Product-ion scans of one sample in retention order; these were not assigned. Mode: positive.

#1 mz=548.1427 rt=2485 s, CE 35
M/Z,rel. int. %
300.0552,100
211.0166,95
459.0671,33
462.1376,26
179.0955,12
504.1501,11
530.2960,11
178.0745,9
502.2405,6
415.1488,6
213.1083,6
237.1145,4
512.2048,4
176.9597,3
529.6727,3
180.9411,3
209.0746,3
282.7838,3
342.2240,3
390.2783,3
385.1440,2
487.2059,2

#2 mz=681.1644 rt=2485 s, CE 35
M/Z,rel. int. %
433.2156,100
271.0861,78
595.1653,51
519.2177,48
637.2532,11
663.2798,6
662.6407,3

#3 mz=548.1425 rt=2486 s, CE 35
M/Z,rel. int. %
300.1253,100
211.1181,95
459.1014,34
462.2226,27
530.1406,13
504.2668,13
179.0973,10
178.1288,7
512.2028,6
502.2731,6
415.2731,5
213.1320,5
177.1111,4
282.7670,3
486.2329,3
237.1118,3
405.0516,3
209.0342,3
342.0441,3
531.0794,3
321.2053,3
529.5074,2

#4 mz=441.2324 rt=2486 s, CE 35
M/Z,rel. int. %
423.1946,100
193.0643,67
422.2953,59
308.8135,55
424.1338,27
278.7923,22
397.2724,21
147.0381,17
405.2129,15
129.0363,12
235.0841,9
296.1683,9
275.9516,9
395.0958,9
399.9348,7
301.2370,7
289.0858,7
294.0645,7
376.8614,5
268.0374,5
319.2493,5
261.2166,4

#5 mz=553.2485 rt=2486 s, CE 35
M/Z,rel. int. %
535.1550,100
509.2790,27
377.2894,25
534.3279,24
516.9498,20
391.1191,17
389.2657,17
508.3200,17
525.5730,16
522.8183,16
507.1349,12
493.0238,12
543.4864,12
446.3649,11
505.2819,11
491.3550,11
355.0790,11
214.1476,11
433.4332,10
420.2121,10
471.2712,10
544.3499,9

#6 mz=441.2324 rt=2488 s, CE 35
M/Z,rel. int. %
423.1595,100
308.9705,57
422.1883,38
193.0830,33
424.1606,33
278.7058,16
405.1895,14
397.2736,11
129.0998,11
308.1549,11
289.0894,9
301.1653,8
235.0564,6
276.0102,6
290.1953,5
396.2100,5
259.0940,5
395.1632,5
432.1295,4
319.1425,4
359.6579,4
379.0182,4

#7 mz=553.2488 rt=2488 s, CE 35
M/Z,rel. int. %
535.4725,100
543.8055,81
534.8668,59
488.9135,45
517.2072,44
509.2260,39
507.1896,33
377.3220,31
423.2692,26
345.2645,25
523.1923,22
385.3019,22
536.5858,21
457.0915,21
271.1053,21
491.3116,20
506.3854,20
356.1781,20
472.9048,19
544.4805,18
407.0198,17
440.7426,17

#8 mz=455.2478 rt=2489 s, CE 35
M/Z,rel. int. %
437.2626,100
436.3727,54
411.2375,52
305.1386,11
323.0574,10
446.1205,9
207.0800,9
419.2310,8
438.2179,7
293.1902,6
369.1761,6
381.2000,6
445.3773,6
397.0424,5
410.2148,5
275.2531,5
309.1117,4
393.3584,4
409.2738,4
160.9777,4
289.1419,4
142.9350,4

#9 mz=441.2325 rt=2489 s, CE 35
M/Z,rel. int. %
423.2250,100
308.8842,65
422.3199,38
193.1106,34
424.1895,27
146.9706,22
397.3238,20
279.1754,14
405.1986,14
129.0990,14
289.0856,13
235.1595,9
308.1985,8
301.2205,8
395.0446,6
319.1208,6
376.9568,6
275.9332,4
425.3229,4
290.9276,4
360.3612,4
297.2793,3

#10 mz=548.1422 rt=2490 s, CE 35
M/Z,rel. int. %
300.0428,100
211.1017,91
459.1606,33
462.1255,29
530.1370,13
504.1960,11
179.0874,11
178.0229,8
512.0930,8
502.2935,6
458.5516,6
213.0723,5
415.2593,5
531.2409,4
282.7037,4
181.0179,4
176.9938,4
342.2487,3
390.1885,3
494.1558,3
405.2459,3
230.9082,2

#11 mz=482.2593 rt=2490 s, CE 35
M/Z,rel. int. %
464.3307,100
463.6747,64
465.0744,26
170.9029,14
407.2300,13
350.1042,12
408.2586,11
465.7132,11
454.3448,10
394.3149,9
320.1678,9
353.1326,9
360.2197,9
438.2620,9
424.3344,9
361.2234,8
451.9172,8
295.1099,8
395.2464,7
302.1226,7
349.2724,7
334.0259,7

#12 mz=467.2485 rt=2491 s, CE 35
M/Z,rel. int. %
448.3052,100
406.3783,89
449.2544,80
430.2776,30
305.1768,27
407.3205,23
431.2398,21
404.3933,19
457.9406,16
173.1249,11
421.3412,10
403.0752,10
334.9956,8
203.1346,7
287.1005,6
408.4479,6
401.4405,6
452.7964,5
405.3708,5
425.9782,5
423.1155,5
284.1211,5

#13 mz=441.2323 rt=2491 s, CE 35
M/Z,rel. int. %
423.2311,100
309.0852,47
422.3231,34
424.1908,30
193.0853,26
308.3523,17
278.8305,17
397.1567,15
405.0538,14
289.1087,14
129.0260,13
301.1103,6
235.1015,5
431.5045,4
273.0097,4
381.3542,4
318.9991,4
426.1367,3
249.0013,3
303.1522,3
377.1733,3
350.9602,3

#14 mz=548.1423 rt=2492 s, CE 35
M/Z,rel. int. %
210.9982,100
300.0845,100
459.2875,32
462.1678,30
530.1895,17
504.2488,12
178.9911,11
178.1263,10
415.1473,7
385.1939,7
213.1021,6
514.2972,6
502.2503,5
177.0383,4
531.3180,4
237.1262,3
512.2407,3
390.3472,3
487.3269,3
282.8140,2
386.3514,2
441.0930,2

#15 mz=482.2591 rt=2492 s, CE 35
M/Z,rel. int. %
464.3363,100
463.4892,26
472.8918,24
320.0616,23
351.2247,18
465.1085,17
446.3318,13
360.2932,13
365.0172,13
450.0079,12
335.2825,11
377.9014,10
447.3555,10
320.9083,9
316.3568,8
267.0687,8
317.2593,8
258.8390,8
407.4737,8
170.9429,7
314.0319,7
152.9992,7

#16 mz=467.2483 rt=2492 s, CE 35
M/Z,rel. int. %
448.4041,100
449.3407,71
406.4001,71
305.1339,30
407.4228,26
430.4223,22
431.2662,16
404.2379,15
172.9593,13
346.8143,12
385.0067,12
402.6803,10
457.7276,9
285.1225,8
416.2534,8
450.4336,7
400.1209,7
334.6551,6
421.3979,6
303.2296,5
320.2576,5
445.7379,5

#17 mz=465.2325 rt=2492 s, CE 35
M/Z,rel. int. %
447.2417,100
303.1188,62
333.2551,43
406.3410,34
285.1725,20
418.9472,13
280.2358,12
383.1793,12
284.1280,12
249.0542,11
287.2471,11
205.0700,11
217.1835,11
445.7314,10
456.2861,9
429.3086,9
404.3029,8
421.2625,8
267.0236,7
153.1181,7
448.2338,7
378.1874,7

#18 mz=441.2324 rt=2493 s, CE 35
M/Z,rel. int. %
423.1996,100
309.0223,47
424.1522,29
422.4254,24
146.9106,23
397.3291,17
278.8708,15
289.0429,14
193.1023,14
129.0283,9
308.2278,9
405.3448,7
261.1022,3
394.9457,3
290.2840,3
301.0909,3
431.8224,3
387.2721,3
425.0360,3
164.9604,3
319.0314,2
337.3496,2

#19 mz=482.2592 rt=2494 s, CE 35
M/Z,rel. int. %
464.2977,100
170.9975,31
351.2244,23
445.9443,22
438.1543,18
472.7768,18
350.0507,16
465.2511,13
349.2183,12
456.6950,12
299.1151,11
454.0836,11
400.4434,11
452.4796,11
395.3727,10
408.0527,10
294.8549,10
341.8197,10
335.2771,10
242.1356,10
420.3506,10
437.1589,10

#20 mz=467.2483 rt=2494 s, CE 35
M/Z,rel. int. %
448.3354,100
449.2839,96
406.2328,93
305.0099,43
407.3705,28
430.3006,23
404.2393,18
173.0637,16
385.1489,14
431.2983,13
402.8535,11
381.1902,11
285.2178,10
412.9802,9
201.2353,9
435.3086,9
432.0775,7
423.1982,6
450.4693,6
345.2381,6
408.4666,6
458.5322,5

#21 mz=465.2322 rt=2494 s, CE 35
M/Z,rel. int. %
447.2444,100
303.1617,55
285.1286,41
446.2459,34
333.2223,25
406.3850,25
284.1082,13
280.2403,12
287.2350,12
315.1018,11
456.1929,11
429.3544,10
275.1026,10
249.1156,10
418.9400,9
404.2862,9
217.0709,8
267.1294,8
301.0720,7
152.9348,7
421.3555,7
375.2592,7

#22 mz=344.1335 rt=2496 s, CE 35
M/Z,rel. int. %
326.3421,100
326.9784,97
315.3870,48
165.0237,33
298.1731,26
308.3720,24
314.3838,18
300.2668,11
163.0290,11
266.0545,10
223.0964,9
180.0315,7
281.2642,6
255.3007,6
254.0865,6
334.6929,6
313.2386,5
146.9919,5
235.1915,5
231.0854,5
266.8583,5
215.2343,4

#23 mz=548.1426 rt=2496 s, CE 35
M/Z,rel. int. %
300.1322,100
210.9833,88
385.2314,39
459.1079,32
462.2482,29
530.2332,17
514.2119,12
386.3021,11
179.0690,11
178.0803,9
504.2687,9
531.1695,8
502.1401,7
282.7123,6
512.2994,5
213.1019,5
415.1024,4
529.3426,4
341.9774,4
180.9789,4
177.0758,3
486.1871,3

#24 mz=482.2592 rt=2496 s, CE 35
M/Z,rel. int. %
464.3008,100
446.4127,33
472.9308,30
463.4912,27
351.1888,25
465.2096,24
393.0462,18
320.0697,17
437.3937,14
394.2466,11
350.2156,11
436.5305,11
335.0782,11
171.0161,11
316.3220,10
465.9531,10
332.8174,9
283.1864,9
410.2650,8
438.3847,8
321.0821,8
440.9814,7

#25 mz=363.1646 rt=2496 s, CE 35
M/Z,rel. int. %
345.1799,100
344.2244,59
327.1295,34
318.1854,26
271.0816,23
353.7611,22
319.2295,17
216.1837,17
331.1698,16
144.9077,16
299.2252,16
127.0158,15
309.2080,14
200.9732,14
282.1949,13
218.9113,13
326.2180,12
335.2071,12
334.1249,12
281.1763,11
346.0454,10
259.0887,9

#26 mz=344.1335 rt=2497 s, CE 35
M/Z,rel. int. %
326.7022,100
164.9550,27
325.3210,5
162.8955,4
325.9441,4

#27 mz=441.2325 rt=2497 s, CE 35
M/Z,rel. int. %
423.1969,100
424.2455,32
308.7978,21
397.2878,19
289.0470,17
422.1580,14
146.8714,7
405.0788,7
193.1361,7
319.2221,5
271.0072,3
279.0521,3
431.8638,3
129.0896,3
245.1255,2
355.2003,2
382.0578,2
261.1665,2

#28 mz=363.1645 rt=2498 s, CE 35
M/Z,rel. int. %
345.1699,100
344.3485,33
126.9748,21
317.2341,20
327.1940,15
333.3557,14
308.9719,14
299.1521,13
216.8425,13
335.3813,13
346.2514,12
273.1094,11
288.9288,11
187.0567,9
303.2714,9
331.1780,8
348.3153,8
253.1299,8
168.1752,7
166.0232,7
334.3362,7
118.9961,7

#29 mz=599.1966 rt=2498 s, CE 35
M/Z,rel. int. %
563.1968,100
581.0942,86
461.1623,18
527.2078,12
545.2406,11
479.0468,9
485.2604,6
515.0847,5
477.4108,2
475.4478,2

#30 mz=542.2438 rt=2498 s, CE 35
M/Z,rel. int. %
524.3937,100
523.4155,93
378.1510,49
363.0009,37
362.2094,26
380.1562,23
532.7105,18
506.2114,14
508.9021,12
498.3147,12
497.2343,11
361.3694,11
379.3044,9
525.1532,9
452.0862,9
514.1964,9
309.2300,8
482.2854,7
333.2731,7
419.4333,7
404.4152,6
304.3148,6

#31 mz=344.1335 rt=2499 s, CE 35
M/Z,rel. int. %
326.7188,100
165.0350,23
325.6793,7
162.9771,3

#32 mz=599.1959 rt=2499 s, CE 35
M/Z,rel. int. %
563.1944,100
581.1120,86
461.2120,20
527.1413,12
479.0889,11
545.2159,9
485.2636,6
515.0783,5

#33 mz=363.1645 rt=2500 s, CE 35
M/Z,rel. int. %
345.1652,100
344.1810,72
327.0629,23
335.1008,20
241.1082,18
302.2453,17
309.2431,17
186.8840,17
260.8721,16
272.2632,16
346.1320,13
201.0937,13
127.0141,12
319.3140,11
231.2067,11
317.2795,11
353.3770,11
299.1573,10
282.3004,9
331.3092,8
268.9951,8
246.0527,8

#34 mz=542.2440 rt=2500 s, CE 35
M/Z,rel. int. %
524.3979,100
378.2561,69
523.3854,47
362.8961,30
380.2278,29
514.2642,19
309.0480,17
451.3271,17
506.2252,15
362.2393,11
452.2641,11
306.2922,10
498.2800,10
345.1309,9
387.3355,9
475.9224,8
395.1633,7
361.2877,7
332.3190,7
510.6045,7
505.3289,6
496.7290,6

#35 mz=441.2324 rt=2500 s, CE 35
M/Z,rel. int. %
423.2125,100
424.1888,33
397.2848,29
289.1375,22
422.4791,14
405.1418,8
309.0670,7
193.0499,7
319.1168,3
278.7274,3
245.1318,3
271.1459,3
308.3542,3
396.3932,2
378.2035,2
377.1920,2
395.3157,2
355.3784,2
379.1750,2

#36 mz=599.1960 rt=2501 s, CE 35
M/Z,rel. int. %
563.2282,100
581.1157,90
461.1829,21
527.2543,13
545.2993,10
479.0477,9
485.1959,6
515.1855,5
431.1832,2

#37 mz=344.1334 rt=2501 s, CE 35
M/Z,rel. int. %
326.7556,100
165.0680,28
325.8069,15
162.9699,3

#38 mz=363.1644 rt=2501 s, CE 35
M/Z,rel. int. %
345.1378,100
335.0758,54
344.3673,33
261.1413,26
127.0501,19
353.8724,17
309.1168,14
317.1146,14
327.3039,13
288.9501,11
166.0323,10
318.8815,9
259.1348,9
272.2143,8
245.2661,8
193.1120,7
303.1039,6
277.2963,6
202.0304,6
200.2391,6
247.2491,6
336.2116,6

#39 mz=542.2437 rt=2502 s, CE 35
M/Z,rel. int. %
378.1167,100
524.2925,95
380.1896,54
523.2999,48
362.9100,30
514.2343,29
362.1317,18
510.2541,17
498.4219,15
306.1853,13
482.3224,12
338.2157,9
505.3148,9
395.3197,8
497.3741,8
335.0898,7
334.1637,7
361.0793,7
511.4415,7
349.3976,7
451.4626,6
533.4457,6

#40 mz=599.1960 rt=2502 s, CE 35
M/Z,rel. int. %
581.0967,100
563.1794,92
461.1660,17
479.0042,10
582.1993,8
527.2543,7
545.1302,7
564.1821,6
485.2495,3
515.1597,3

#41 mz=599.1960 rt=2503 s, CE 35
M/Z,rel. int. %
563.1308,100
581.0991,84
461.2327,20
527.1413,12
479.1749,9
545.2531,6
515.1889,5
485.2086,5
431.2136,2
419.1787,2

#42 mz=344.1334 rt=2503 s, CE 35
M/Z,rel. int. %
326.6778,100
165.0525,25
162.9699,4

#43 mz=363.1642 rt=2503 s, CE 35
M/Z,rel. int. %
345.2628,100
344.4126,89
302.9671,30
259.1594,24
261.0443,24
323.1619,21
300.2043,20
243.2741,19
316.2485,18
319.2032,17
201.0397,15
126.8701,15
341.7140,13
207.0480,12
260.1368,12
239.2066,12
164.8678,12
330.9521,12
166.0305,12
346.6550,10
309.8128,10
167.8943,10

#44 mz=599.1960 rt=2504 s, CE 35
M/Z,rel. int. %
563.1818,100
581.0852,99
564.1926,17
461.2269,16
582.1107,16
527.1898,10
479.1458,9
545.1380,6
485.2239,4
515.1558,3
462.2029,3

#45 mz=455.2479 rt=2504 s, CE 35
M/Z,rel. int. %
437.2185,100
436.3311,62
411.0974,30
191.1026,20
293.1543,16
160.9220,16
207.1364,14
292.2239,10
275.2348,10
323.1931,9
420.2311,8
422.1429,8
315.1764,7
143.1054,7
285.2464,6
290.2432,6
419.2660,6
395.0424,6
438.3123,6
187.0732,5
351.0515,5
383.9749,5

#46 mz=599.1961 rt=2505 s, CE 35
M/Z,rel. int. %
563.1442,100
581.1446,82
461.2581,22
527.0989,11
545.2405,10
479.1969,8
515.1932,5
485.1965,5
431.2837,2

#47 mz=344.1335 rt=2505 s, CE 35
M/Z,rel. int. %
326.9087,100
165.0129,31
326.1183,31
162.9261,5

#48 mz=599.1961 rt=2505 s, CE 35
M/Z,rel. int. %
581.1229,100
563.2095,91
461.2074,15
582.1557,12
564.1340,9
527.2927,9
478.9575,7
545.1923,7
515.0615,4
485.2151,4

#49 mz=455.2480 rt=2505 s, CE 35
M/Z,rel. int. %
437.2563,100
436.3997,78
411.3055,28
323.0329,21
207.1965,21
191.1436,17
419.1845,15
275.1656,14
293.1600,12
161.0573,12
409.3061,11
410.1400,9
189.1918,9
328.2890,8
327.0584,8
291.1229,8
395.1076,8
438.2878,8
418.2843,7
143.1274,7
285.3520,7
303.0327,6

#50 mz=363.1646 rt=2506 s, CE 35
M/Z,rel. int. %
345.2622,100
344.3826,58
335.2638,27
259.1273,21
331.0935,20
346.3628,18
327.1055,16
304.0674,15
303.2047,15
261.2347,14
302.3649,12
319.2581,12
328.7304,9
317.9785,9
200.2029,8
285.1571,8
166.0515,8
273.1497,8
182.9356,7
187.0008,7
300.3524,6
251.2159,6

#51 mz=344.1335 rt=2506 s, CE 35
M/Z,rel. int. %
326.8206,100
165.0520,27
325.7416,11
162.9434,3

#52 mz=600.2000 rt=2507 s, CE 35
M/Z,rel. int. %
581.1429,100
563.2244,95
461.1668,17
479.0864,10
545.0986,7
527.2113,7
582.2287,5
564.3268,4
485.3011,3
515.1934,3

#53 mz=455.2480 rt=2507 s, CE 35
M/Z,rel. int. %
436.3966,100
437.3552,82
411.2841,54
322.6985,35
293.2088,21
410.3000,18
419.2875,18
285.0462,17
418.5071,16
143.1053,15
395.0803,15
445.4510,12
409.1307,12
207.1374,11
275.1842,9
273.2789,8
290.2912,8
369.3442,7
189.1651,7
288.1981,5
435.2891,5
243.0611,5

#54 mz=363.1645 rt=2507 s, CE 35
M/Z,rel. int. %
345.1129,100
344.3948,52
319.1200,27
335.2471,25
271.0089,19
168.0034,17
261.0389,17
215.0356,15
200.1023,13
199.2371,13
200.9982,13
229.1148,13
245.1420,10
289.2629,10
322.2055,9
224.2246,8
165.9360,8
285.1288,8
287.1703,8
209.1145,8
275.0645,8
290.2127,7

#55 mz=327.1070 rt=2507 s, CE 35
M/Z,rel. int. %
270.2404,100
309.1683,76
165.0887,57
299.3347,26
136.9783,26
229.0621,20
233.0546,19
215.0038,19
308.3372,18
295.2558,16
182.7982,12
312.2207,11
281.0587,11
271.1646,10
213.1908,9
146.9876,9
251.0797,9
296.2911,8
203.0633,8
220.9592,8
313.0819,7
153.0222,6

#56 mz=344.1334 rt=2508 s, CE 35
M/Z,rel. int. %
326.7596,100
165.0083,27
326.1020,14
325.2827,6
162.9461,4

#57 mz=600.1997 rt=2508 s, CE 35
M/Z,rel. int. %
581.0914,100
563.2130,90
461.2142,16
479.1092,9
527.1818,8
545.2054,8
582.2065,7
564.2274,6
485.1377,4
515.0604,2

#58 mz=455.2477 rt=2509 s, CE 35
M/Z,rel. int. %
436.3820,100
437.2790,88
411.2141,64
143.0420,30
207.0800,29
293.1814,24
419.3888,23
160.8769,21
289.0665,16
188.9735,14
275.2331,13
432.9380,12
410.2472,10
191.1672,10
323.2835,9
291.1694,9
445.9866,9
393.3789,9
390.8223,8
290.2445,7
400.2638,7
353.2786,7

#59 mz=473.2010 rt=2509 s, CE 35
M/Z,rel. int. %
207.0930,100
429.2238,91
454.2470,90
455.1808,72
321.0463,39
260.8925,30
387.2070,25
456.1391,23
412.8641,21
148.9806,16
320.3293,15
437.2677,14
249.0962,14
311.2469,14
434.7711,13
225.2131,11
428.2024,10
384.3281,10
367.1671,9
189.1925,9
325.1739,9
369.0888,9

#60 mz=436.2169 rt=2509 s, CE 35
M/Z,rel. int. %
401.2506,100
383.2500,66
137.1117,36
273.0314,30
135.0973,23
265.0179,20
418.4113,20
417.2410,17
249.0165,14
365.0323,11
391.1005,9
399.3040,8
211.1362,7
274.1382,5
246.9747,5
254.9949,5
261.1263,4
390.0670,4
419.3785,3
152.8641,3
347.1413,3
271.2885,3

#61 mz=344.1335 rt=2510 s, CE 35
M/Z,rel. int. %
326.8704,100
164.9623,31
326.0409,25
162.9120,4

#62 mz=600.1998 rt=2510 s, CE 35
M/Z,rel. int. %
581.1320,100
563.1874,95
461.1034,17
479.0371,9
564.2543,8
545.2322,7
527.1853,7
582.1731,6
514.9705,3
485.1744,3

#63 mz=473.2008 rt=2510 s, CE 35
M/Z,rel. int. %
207.0753,100
454.4900,77
429.2706,72
455.2664,46
456.0465,44
320.9982,39
387.1892,26
260.8998,26
412.9364,16
225.2344,15
149.1034,14
189.1714,14
248.9278,14
383.3288,13
437.1473,13
428.4788,12
231.0063,11
311.2976,10
435.0860,10
294.0687,9
369.2273,8
320.3760,8

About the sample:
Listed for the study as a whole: Petroselinum crispum, blank sample
Instrument: LTQ-FT (Thermo Fisher Scientific)
Run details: organism: Petroselinum crispum; tissue: shoot; cultivar: Paramount; treatment: cultivation shelf grown
Dataset: LC-MS analysis of parsley
